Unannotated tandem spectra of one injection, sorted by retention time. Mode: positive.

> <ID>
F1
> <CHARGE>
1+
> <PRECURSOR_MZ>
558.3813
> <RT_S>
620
moz = 104.048, rel_int = 0.47; moz = 112.074, rel_int = 0.54; moz = 119.049, rel_int = 0.46; moz = 122.060, rel_int = 0.48
moz = 133.084, rel_int = 1.00; moz = 157.122, rel_int = 0.62; moz = 163.144, rel_int = 0.66; moz = 199.124, rel_int = 0.41
moz = 250.107, rel_int = 0.42; moz = 276.124, rel_int = 0.57; moz = 294.139, rel_int = 0.46; moz = 342.185, rel_int = 0.50
moz = 371.131, rel_int = 0.42; moz = 424.169, rel_int = 0.43

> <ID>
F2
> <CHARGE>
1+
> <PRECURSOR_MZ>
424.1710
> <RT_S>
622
moz = 114.052, rel_int = 0.63; moz = 119.047, rel_int = 0.84; moz = 120.085, rel_int = 0.43; moz = 125.069, rel_int = 0.39
moz = 144.080, rel_int = 0.56; moz = 146.057, rel_int = 1.00; moz = 172.058, rel_int = 0.52; moz = 172.073, rel_int = 0.41
moz = 200.131, rel_int = 0.73; moz = 283.138, rel_int = 0.45; moz = 287.130, rel_int = 0.41; moz = 330.254, rel_int = 0.39
moz = 347.117, rel_int = 0.39; moz = 424.172, rel_int = 0.46

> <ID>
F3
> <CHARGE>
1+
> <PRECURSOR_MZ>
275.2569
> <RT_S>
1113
moz = 108.019, rel_int = 0.46; moz = 109.021, rel_int = 0.49; moz = 128.887, rel_int = 0.18; moz = 134.105, rel_int = 1.00
moz = 137.017, rel_int = 0.97; moz = 144.077, rel_int = 0.48; moz = 149.094, rel_int = 0.30; moz = 174.044, rel_int = 0.53
moz = 177.130, rel_int = 0.26; moz = 190.030, rel_int = 0.71; moz = 193.095, rel_int = 0.25; moz = 220.003, rel_int = 0.18
moz = 220.096, rel_int = 0.23; moz = 246.091, rel_int = 0.40

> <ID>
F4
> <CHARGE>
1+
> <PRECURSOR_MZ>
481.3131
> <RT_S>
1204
moz = 109.102, rel_int = 0.50; moz = 121.099, rel_int = 0.37; moz = 123.113, rel_int = 0.42; moz = 131.049, rel_int = 0.36
moz = 135.118, rel_int = 0.29; moz = 149.129, rel_int = 0.49; moz = 163.145, rel_int = 0.36; moz = 169.046, rel_int = 0.26
moz = 215.013, rel_int = 1.00; moz = 225.037, rel_int = 0.23; moz = 235.076, rel_int = 0.48; moz = 257.183, rel_int = 0.30
moz = 285.166, rel_int = 0.25; moz = 403.297, rel_int = 0.38

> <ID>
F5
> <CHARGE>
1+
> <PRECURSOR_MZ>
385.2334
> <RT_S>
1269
moz = 121.099, rel_int = 0.26; moz = 129.036, rel_int = 0.33; moz = 135.113, rel_int = 0.18; moz = 145.099, rel_int = 0.28
moz = 179.047, rel_int = 0.24; moz = 181.067, rel_int = 0.30; moz = 181.099, rel_int = 0.31; moz = 214.030, rel_int = 0.20
moz = 258.085, rel_int = 0.19; moz = 296.061, rel_int = 0.45; moz = 313.096, rel_int = 1.00; moz = 326.171, rel_int = 0.26
moz = 335.304, rel_int = 0.18; moz = 370.134, rel_int = 0.54

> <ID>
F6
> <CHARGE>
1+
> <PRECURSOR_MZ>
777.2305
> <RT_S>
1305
moz = 147.064, rel_int = 0.38; moz = 148.064, rel_int = 0.14; moz = 207.031, rel_int = 0.17; moz = 223.063, rel_int = 0.35
moz = 224.061, rel_int = 0.14; moz = 266.996, rel_int = 0.73; moz = 268.000, rel_int = 0.32; moz = 281.049, rel_int = 0.94
moz = 282.049, rel_int = 0.34; moz = 341.016, rel_int = 0.74; moz = 342.016, rel_int = 0.50; moz = 355.069, rel_int = 0.96
moz = 356.068, rel_int = 1.00; moz = 430.087, rel_int = 0.16

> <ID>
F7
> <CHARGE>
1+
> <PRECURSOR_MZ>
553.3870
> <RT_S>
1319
moz = 107.084, rel_int = 0.29; moz = 146.102, rel_int = 0.35; moz = 147.115, rel_int = 0.24; moz = 150.094, rel_int = 0.30
moz = 151.085, rel_int = 0.27; moz = 195.076, rel_int = 0.24; moz = 199.032, rel_int = 0.27; moz = 213.037, rel_int = 0.30
moz = 251.110, rel_int = 0.35; moz = 267.110, rel_int = 0.31; moz = 269.123, rel_int = 0.27; moz = 312.166, rel_int = 0.24
moz = 313.176, rel_int = 1.00; moz = 553.390, rel_int = 0.24

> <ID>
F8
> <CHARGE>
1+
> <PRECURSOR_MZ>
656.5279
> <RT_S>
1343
moz = 111.116, rel_int = 0.08; moz = 113.131, rel_int = 0.03; moz = 117.091, rel_int = 0.10; moz = 125.131, rel_int = 0.04
moz = 127.148, rel_int = 0.02; moz = 131.067, rel_int = 0.03; moz = 133.085, rel_int = 1.00; moz = 133.132, rel_int = 0.02
moz = 134.088, rel_int = 0.01; moz = 135.101, rel_int = 0.02; moz = 155.176, rel_int = 0.01; moz = 177.111, rel_int = 0.17
moz = 341.304, rel_int = 0.01

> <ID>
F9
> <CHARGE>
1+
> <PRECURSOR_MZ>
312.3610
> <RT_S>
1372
moz = 105.068, rel_int = 0.22; moz = 105.097, rel_int = 0.02; moz = 114.124, rel_int = 0.09; moz = 124.081, rel_int = 0.10
moz = 125.134, rel_int = 0.02; moz = 128.103, rel_int = 0.05; moz = 131.085, rel_int = 0.10; moz = 144.138, rel_int = 0.13
moz = 156.172, rel_int = 0.09; moz = 186.043, rel_int = 0.09; moz = 203.071, rel_int = 0.04; moz = 236.108, rel_int = 0.06
moz = 291.891, rel_int = 0.03; moz = 312.361, rel_int = 1.00

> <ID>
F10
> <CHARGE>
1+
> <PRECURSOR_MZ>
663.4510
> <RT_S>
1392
moz = 327.076, rel_int = 0.03; moz = 383.139, rel_int = 0.14; moz = 439.201, rel_int = 0.49; moz = 440.206, rel_int = 0.02
moz = 495.264, rel_int = 1.00; moz = 496.267, rel_int = 0.06; moz = 551.325, rel_int = 0.17; moz = 607.388, rel_int = 0.02

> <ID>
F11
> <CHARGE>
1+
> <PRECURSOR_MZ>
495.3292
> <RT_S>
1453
moz = 107.084, rel_int = 0.02; moz = 163.038, rel_int = 0.02; moz = 195.080, rel_int = 0.03; moz = 197.058, rel_int = 0.05
moz = 197.087, rel_int = 0.02; moz = 209.095, rel_int = 0.06; moz = 211.074, rel_int = 0.04; moz = 225.087, rel_int = 0.02
moz = 227.051, rel_int = 0.58; moz = 228.058, rel_int = 0.05; moz = 269.062, rel_int = 0.07; moz = 270.069, rel_int = 0.25
moz = 271.072, rel_int = 0.02; moz = 495.325, rel_int = 1.00

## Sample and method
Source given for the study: Environmental
Instrument: Agilent 6545 LC/Q-TOF
Medium: GAM medium
Treatment: Tolcapone
Project: Drug metabolism by the human gut microbiome
Accession: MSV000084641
